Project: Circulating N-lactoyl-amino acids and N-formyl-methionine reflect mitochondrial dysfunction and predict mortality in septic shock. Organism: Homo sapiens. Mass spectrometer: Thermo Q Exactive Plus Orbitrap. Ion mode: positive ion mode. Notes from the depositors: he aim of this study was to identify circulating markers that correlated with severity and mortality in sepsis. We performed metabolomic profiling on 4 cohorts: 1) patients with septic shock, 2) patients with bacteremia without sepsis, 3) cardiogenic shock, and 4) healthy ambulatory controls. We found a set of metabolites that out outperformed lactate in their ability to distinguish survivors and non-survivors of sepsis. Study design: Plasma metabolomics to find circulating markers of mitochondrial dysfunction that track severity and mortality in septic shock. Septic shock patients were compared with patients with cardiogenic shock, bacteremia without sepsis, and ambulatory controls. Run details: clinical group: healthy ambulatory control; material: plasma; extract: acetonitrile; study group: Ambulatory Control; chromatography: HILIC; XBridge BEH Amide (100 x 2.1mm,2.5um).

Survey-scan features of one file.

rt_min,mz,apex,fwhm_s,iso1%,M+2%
2.14,442.352,3.2e4,12,-,-
2.16,480.344,7.8e5,25,-,-
2.16,313.143,2.1e5,123,-,-
2.16,318.133,1.2e5,24,-,-
2.16,574.317,9.8e4,12,-,-
2.16,333.144,7.4e4,14,-,-
2.16,494.361,5.0e4,24,-,-
2.16,464.312,4.7e4,18,-,-
2.16,100.039,4.6e4,23,-,-
2.16,166.062,4.6e4,23,-,-
2.16,155.081,4.5e4,27,-,-
2.16,327.008,4.1e4,37,-,-
2.16,199.001,3.8e4,7,-,-
2.18,125.000,3.1e5,11,-,-
2.18,98.984,2.6e5,25,-,-
2.18,548.369,1.8e5,28,37,-
2.18,256.300,1.6e5,106,-,-
2.18,340.248,1.3e5,23,-,-
2.18,592.468,7.9e4,10,-,-
2.18,128.070,7.0e4,28,-,-
2.18,564.437,5.6e4,11,-,-
2.18,122.060,4.6e4,82,-,-
2.18,256.263,4.4e4,42,-,-
2.18,317.149,3.4e4,38,-,-
2.18,123.047,3.3e4,8,-,-
2.18,539.389,3.0e4,11,-,-
2.18,131.090,2.9e4,24,-,-
2.20,570.356,5.6e5,27,37,-
2.20,344.279,4.5e5,27,27,-
2.20,102.091,3.4e5,10,-,-
2.20,130.159,3.2e5,10,14,-
2.20,74.096,1.7e5,13,-,-
2.20,550.386,1.7e5,28,35,-
2.20,496.399,1.3e5,29,-,-
2.20,572.370,1.3e5,28,50,-
2.20,497.312,1.2e5,20,-,-
2.20,512.360,9.2e4,17,-,-
2.20,536.371,7.4e4,28,-,-
2.20,490.291,5.3e4,8,-,-
2.20,130.586,4.3e4,28,-,-
2.20,536.407,4.2e4,16,-,-
2.20,138.066,4.2e4,83,-,-
2.20,142.123,4.1e4,30,-,-
2.20,124.334,4.1e4,29,-,-
2.20,530.320,3.9e4,21,-,-
2.20,243.134,3.4e4,29,-,-
2.20,520.207,2.9e4,8,-,-
2.20,187.126,2.9e4,18,-,-
2.22,352.165,6.3e4,35,-,-
2.22,496.420,5.1e4,16,-,-
2.24,169.097,2.8e5,16,13,-
2.24,502.323,1.1e5,12,-,-
2.24,497.373,1.0e5,26,-,-
2.24,522.388,1.0e5,17,-,-
2.24,520.403,7.5e4,17,-,-
2.24,511.394,6.8e4,22,-,-
2.24,164.074,5.4e4,13,-,-
2.24,626.391,4.9e4,10,-,-
2.24,178.035,3.9e4,78,-,-
2.24,416.336,3.8e4,23,-,-
2.24,538.422,2.7e4,11,-,-
2.26,547.358,7.3e5,30,-,-
2.26,495.978,6.3e4,28,-,-
2.26,414.321,5.3e4,25,-,-
2.26,994.680,4.8e4,25,-,-
2.28,582.423,2.9e5,16,34,-
2.28,508.340,2.8e5,29,-,-
2.28,177.066,1.0e5,19,-,-
2.28,438.297,8.9e4,24,-,-
2.28,71.072,5.6e4,28,-,-
2.28,568.409,4.9e4,11,-,-
2.28,81.053,4.8e4,28,-,-
2.28,108.044,4.4e4,5,-,-
2.28,290.102,2.7e4,11,-,-
2.30,580.409,4.1e5,14,-,-
2.30,86.096,2.6e5,8,-,-
2.30,527.296,2.5e5,23,-,-
2.30,154.069,2.4e5,7,-,-
2.30,124.083,1.4e5,30,-,-
2.30,528.308,8.6e4,12,-,-
2.30,241.093,8.4e4,13,-,-
2.30,130.083,7.9e4,29,-,-
2.30,479.332,7.8e4,23,-,-
2.30,159.113,5.1e4,42,-,-
2.30,71.073,3.7e4,19,-,-
2.30,462.201,3.3e4,15,-,-
2.32,509.379,2.2e5,26,-,-
2.32,136.039,2.0e5,13,-,-
2.32,556.397,1.2e5,11,-,-
2.32,989.655,8.5e4,18,67,-
2.32,392.287,6.5e4,20,-,-
2.32,279.170,5.6e4,18,-,-
2.32,452.277,5.6e4,26,-,-
2.32,977.653,5.1e4,25,-,-
2.32,110.183,5.1e4,16,-,-
2.32,327.216,4.1e4,24,-,-
2.32,117.074,3.6e4,10,-,-
2.32,127.030,3.3e4,17,-,-
2.32,104.108,3.3e4,11,-,-
2.32,974.627,3.3e4,12,94,-
2.32,561.315,3.2e4,13,-,-
2.34,532.337,7.9e4,29,-,-
2.34,484.365,6.3e4,19,-,-
2.34,496.700,6.2e4,22,-,-
2.34,362.253,5.2e4,21,-,-
2.34,538.349,4.5e4,21,-,-
2.34,479.325,4.3e4,12,-,-
2.34,105.110,3.5e4,15,-,-
2.36,496.389,1.9e5,29,-,-
2.36,509.343,7.9e4,22,-,-
2.36,495.971,7.2e4,28,-,-
2.36,124.076,3.5e4,15,-,-
2.36,101.034,3.5e4,24,-,-
2.36,995.605,2.9e4,10,-,-
2.38,526.292,7.7e5,25,-,-
2.38,555.396,6.3e5,13,-,-
2.38,118.086,5.5e5,4,-,-
2.38,328.248,5.4e5,30,24,-
2.38,116.071,4.3e5,13,-,-
2.38,558.295,3.0e5,19,35,-
2.38,169.097,2.0e5,6,-,-
2.38,496.280,1.3e5,9,-,-
2.38,154.050,1.0e5,13,-,-
2.38,973.623,6.4e4,18,-,-
2.38,765.986,6.2e4,9,49,-
2.38,259.176,5.0e4,13,-,-
2.38,235.173,4.4e4,9,-,-
2.38,206.067,4.1e4,47,-,-
2.38,548.275,4.0e4,9,-,-
2.38,199.001,3.9e4,10,-,-
2.40,114.091,4.5e5,54,-,-
2.40,183.113,2.3e5,13,-,-
2.40,386.290,1.2e5,33,-,-
2.40,127.086,1.1e5,16,-,-
2.40,540.365,1.1e5,28,46,-
2.40,104.992,9.9e4,11,-,-
2.40,540.305,7.6e4,11,-,-
2.40,552.377,6.7e4,10,-,-
2.40,997.623,5.5e4,15,74,-
2.40,778.489,4.5e4,7,-,-
2.40,151.061,3.8e4,10,-,-
2.40,106.086,3.6e4,7,-,-
2.40,162.055,3.2e4,24,-,-
2.42,160.097,7.1e5,9,7,-
2.42,516.306,1.6e5,9,31,-
2.42,72.081,1.6e5,52,-,-
2.42,504.342,8.0e4,22,-,-
2.42,175.047,7.7e4,10,-,-
2.42,492.308,5.1e4,11,-,-
2.42,338.232,5.1e4,33,-,-
2.42,440.277,4.9e4,10,-,-
2.42,147.076,4.5e4,9,-,-
2.42,532.280,3.7e4,10,-,-
2.42,585.260,3.4e4,22,-,-
2.42,147.003,3.2e4,9,-,-
2.42,291.195,3.1e4,7,-,-
2.42,251.077,3.0e4,6,-,-
2.42,520.279,2.9e4,6,-,-
2.44,260.059,4.9e5,14,10,6
2.44,118.086,4.9e5,22,-,-
2.44,80.049,4.7e5,46,-,-
2.44,504.307,1.8e5,14,29,-
2.44,476.276,1.6e5,20,-,-
2.44,129.066,1.6e5,10,-,-
2.44,490.290,1.5e5,13,19,-
2.44,142.086,1.1e5,9,-,-
2.44,524.274,1.1e5,6,-,-
2.44,388.305,8.6e4,26,32,-
2.44,303.236,8.6e4,23,-,-
2.44,134.081,7.4e4,9,-,-
2.44,448.305,6.7e4,30,-,-
2.44,384.274,5.3e4,36,-,-
2.44,274.183,5.0e4,24,-,-
2.44,781.554,4.7e4,22,-,-
2.44,600.281,4.1e4,31,-,-
2.44,145.097,4.1e4,10,-,-
2.44,576.280,3.6e4,6,-,-
2.44,777.693,3.5e4,15,-,-
2.44,168.113,3.3e4,9,-,-
2.44,468.343,2.9e4,9,-,-
2.44,318.181,2.8e4,19,-,-
2.44,146.027,2.6e4,9,-,-
2.46,500.275,2.2e5,13,27,-
2.46,129.102,3.6e4,13,-,-
2.46,109.032,3.1e4,6,-,-
2.46,603.298,2.9e4,19,-,-
2.49,182.079,9.6e4,10,-,-
2.49,506.264,3.9e4,9,-,-
2.49,223.105,2.6e4,18,-,-
2.51,522.256,3.6e4,10,-,-
2.51,516.249,3.0e4,9,-,-
2.53,85.028,3.5e4,14,-,-
2.55,302.232,4.3e5,25,-,-
2.55,167.079,8.3e4,9,-,-
2.55,180.102,6.3e4,13,-,-
2.55,282.040,6.2e4,14,-,-
2.55,167.056,3.6e4,14,-,-
2.57,172.040,4.0e5,5,6,-
2.57,312.217,2.9e5,25,-,-
2.57,367.209,5.8e4,22,-,-
